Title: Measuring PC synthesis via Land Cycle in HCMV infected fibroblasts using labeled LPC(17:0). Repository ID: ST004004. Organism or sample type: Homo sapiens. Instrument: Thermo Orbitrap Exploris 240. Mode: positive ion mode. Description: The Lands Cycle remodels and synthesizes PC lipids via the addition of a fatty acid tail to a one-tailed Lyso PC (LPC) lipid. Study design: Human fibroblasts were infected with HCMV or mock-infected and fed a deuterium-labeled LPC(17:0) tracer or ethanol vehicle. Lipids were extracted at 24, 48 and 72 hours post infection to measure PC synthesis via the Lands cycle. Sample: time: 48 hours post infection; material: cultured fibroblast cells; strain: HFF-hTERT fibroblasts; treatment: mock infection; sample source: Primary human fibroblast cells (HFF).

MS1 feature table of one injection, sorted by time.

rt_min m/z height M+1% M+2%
11.29 928.8326 2.3e5 62 -
11.29 936.7791 8.9e4 62 -
11.29 849.6943 8.4e4 60 -
11.30 773.6631 1.0e5 77 -
11.35 1424.3900 1.4e5 116 -
11.35 617.5270 1.0e5 62 -
11.36 369.3517 1.3e5 - -
11.39 799.6786 3.6e5 68 18
11.39 864.8017 2.0e5 60 -
11.39 832.7390 1.4e5 - -
11.39 836.7706 1.1e5 61 -
11.42 868.7388 1.2e5 52 -
11.42 833.7425 8.1e4 - -
11.44 940.8301 1.2e5 - -
11.45 870.7545 6.8e5 65 -
11.45 954.8479 5.2e5 68 -
11.45 875.7098 1.9e5 70 -
11.48 825.6943 7.1e5 58 -
11.49 441.2976 8.8e4 - -
11.50 890.8168 4.4e5 54 -
11.50 548.3580 6.8e4 - -
11.51 862.7859 2.0e5 67 -
11.51 866.8172 1.7e5 82 -
11.51 952.8322 1.4e5 78 -
11.51 876.8008 1.2e5 - -
11.51 964.8332 6.7e4 - -
11.53 966.8482 7.3e5 64 22
11.53 938.8168 3.5e5 60 -
11.53 923.7803 2.2e5 80 21
11.53 917.6989 1.7e5 69 42
11.53 827.7011 1.3e5 - -
11.53 841.6682 8.9e4 65 -
11.53 429.0887 7.9e4 - -
11.53 506.4203 6.8e4 - -
11.53 787.6787 6.4e4 - -
11.55 858.7548 6.6e4 82 -
11.57 772.6968 6.3e5 62 18
11.57 693.5582 4.0e5 59 16
11.57 730.6494 6.9e4 45 -
11.58 688.6029 5.7e5 47 13
11.58 916.8323 3.0e5 65 -
11.58 758.6810 1.3e5 61 -
11.58 849.7650 8.3e4 - -
11.58 924.8375 7.3e4 81 -
11.59 888.8014 1.7e5 56 -
11.59 1498.4097 1.0e5 - -
11.59 1004.8633 9.5e4 82 -
11.59 610.4101 8.8e4 - -
11.60 1499.4107 1.5e5 129 -
11.61 851.7100 5.5e5 56 19
11.61 808.7390 4.7e5 59 -
11.61 892.8325 3.8e5 68 -
11.61 813.6939 1.7e5 52 -
11.61 867.6836 6.5e4 60 -
11.62 920.7701 1.6e5 72 -
11.62 306.2768 6.6e4 - -
11.66 643.5426 2.9e5 53 16
11.66 722.6814 2.4e5 52 -
11.66 638.5870 8.1e4 47 -
11.67 748.6967 4.1e5 55 20
11.67 669.5580 3.7e5 44 17
11.67 664.6028 3.7e5 45 -
11.67 734.6809 6.4e4 73 -
11.70 834.7546 6.6e5 54 -
11.70 918.8480 5.1e5 64 -
11.74 893.6996 1.5e5 66 -
11.74 920.8556 1.2e5 23 -
11.75 942.8479 5.5e5 74 -
11.75 801.6943 3.9e5 46 14
11.75 914.8168 3.0e5 75 -
11.75 866.8172 2.9e5 44 -
11.75 839.7100 2.0e5 54 18
11.75 838.7863 1.3e5 75 -
11.75 836.7620 1.1e5 - -
11.75 852.8014 7.9e4 62 -
11.76 928.8324 1.4e5 63 -
11.77 619.5424 8.7e5 52 13
11.77 698.6813 2.9e5 61 16
11.77 614.5869 9.0e4 - -
11.77 884.7699 8.2e4 - -
11.78 697.5916 7.4e4 - -
11.78 946.7855 6.9e4 79 -
11.79 784.6968 7.0e5 62 21
11.79 756.6656 4.6e5 58 17
11.79 735.5477 3.2e5 55 21
11.79 741.6295 2.7e5 - -
11.79 742.6330 2.2e5 - -
11.79 1316.1280 1.3e5 79 -
11.79 1216.0952 1.2e5 92 -
11.79 799.7456 7.4e4 - -
11.79 728.6344 6.3e4 - -
11.80 770.6807 1.7e5 61 -
11.80 964.7389 8.9e4 - -
11.80 371.3157 7.9e4 - -
11.80 866.7291 7.2e4 - -
11.82 892.8325 8.5e5 69 -
11.82 864.8014 4.4e5 66 -
11.82 940.8325 4.4e5 92 -
11.82 860.7700 4.2e5 69 -
11.82 925.7966 3.0e5 47 17
11.82 878.8160 1.9e5 58 -
11.82 895.6998 7.7e4 - -
11.83 919.7147 1.8e5 66 -
11.83 435.3217 6.5e4 - -
11.84 843.6840 1.2e5 67 -
11.84 865.7256 1.0e5 - -
11.85 1573.4293 1.3e5 96 100
11.85 1572.4299 8.0e4 - -
11.87 710.6808 2.7e5 65 -
11.87 1263.1715 2.4e5 84 47
11.87 661.5317 2.3e5 39 -
11.88 1268.1267 5.2e5 97 49
11.88 1451.2834 7.6e4 - -
11.88 965.7418 6.7e4 - -
11.88 1035.8358 6.5e4 - -
11.89 1318.1414 2.3e5 85 42
11.89 682.6497 2.0e5 54 -
11.89 926.8530 1.5e5 84 -
11.89 1027.9746 7.9e4 - -
11.90 760.6969 4.5e5 52 -
11.90 732.6654 3.1e5 56 -
11.90 905.8356 1.8e5 - -
11.90 711.5476 1.5e5 61 56
11.90 1313.1884 1.2e5 92 -
11.90 746.6807 1.0e5 - -
11.90 1476.2940 7.2e4 109 -
11.90 910.7857 7.2e4 61 -
11.90 602.4473 6.6e4 - -
11.91 401.1840 6.4e4 - -
11.92 921.7141 9.4e4 66 -
11.94 890.8170 6.9e5 69 -
11.94 1006.8793 5.9e5 75 -
11.94 904.8322 3.6e5 - -
11.94 869.6989 2.9e5 60 23
11.94 927.7409 2.4e5 67 -
11.94 992.8643 1.2e5 - -
11.94 994.8770 7.1e4 - -
11.95 964.8329 8.6e4 - -
11.95 447.3468 6.4e4 - -
11.96 894.8476 3.4e5 53 23
11.96 815.7104 1.1e5 55 -
11.97 810.7547 4.1e5 52 21
11.97 697.5896 3.9e5 48 -
11.97 737.5632 1.1e5 51 -
11.98 721.5894 8.4e5 56 14
11.98 776.7236 4.2e5 47 16
11.98 692.6341 3.4e5 62 -
11.98 758.6810 1.4e5 65 -
11.98 420.3190 9.7e4 - -
11.98 772.6968 8.9e4 - -
11.98 744.6476 7.5e4 - -
11.98 734.6800 6.2e4 - -
11.99 786.7126 2.0e5 63 21
11.99 743.6454 9.0e4 - -
12.00 708.6655 3.2e5 42 -
12.00 1320.1585 1.9e5 101 77
12.00 886.7855 1.8e5 58 -
12.00 762.7121 1.4e5 46 -
12.00 722.6807 1.3e5 50 -
12.00 678.6185 9.5e4 45 -
12.00 1315.2040 9.0e4 126 -
12.00 1056.8963 6.5e4 - -
12.01 736.6969 4.2e5 57 -
12.01 687.5475 2.4e5 46 17
12.01 739.5614 8.9e4 - -
12.01 694.6359 7.2e4 - -
12.02 288.9219 1.1e5 - -
12.02 762.2185 9.3e4 - -
12.03 633.5582 3.7e5 38 -
12.03 1282.1422 8.1e4 - -
12.04 953.7570 7.4e4 85 -
12.05 916.8325 6.0e5 68 -
12.05 841.7259 3.2e5 68 19
12.05 930.8477 3.0e5 - -
12.05 948.8012 2.9e5 74 -
12.05 895.7154 2.4e5 61 27
12.05 1032.8954 2.0e5 73 -
12.05 712.6970 1.1e5 - -
12.05 947.7291 7.4e4 60 -
12.05 967.8520 7.1e4 - -
12.05 214.2165 6.4e4 - -
12.06 925.8044 5.1e5 - -
12.06 994.8794 1.3e5 68 -
12.06 537.1658 8.3e4 - -
12.06 570.4574 6.6e4 - -
12.07 929.7563 1.8e5 73 -
12.07 688.1997 9.1e4 - -
12.07 683.3188 6.4e4 - -
12.08 1008.8949 5.1e5 74 -
12.09 924.8013 6.2e5 - -
12.09 966.8480 1.2e5 - -
12.09 601.5221 1.1e5 - -
12.09 1646.4466 9.1e4 141 -
12.09 786.7121 8.8e4 - -
12.09 839.7840 6.5e4 - -
12.10 613.1823 9.9e4 - -
12.10 786.6006 7.2e4 - -
12.11 654.6183 4.4e5 44 -
12.11 716.6340 3.5e5 - -
12.11 800.7281 3.0e5 78 -
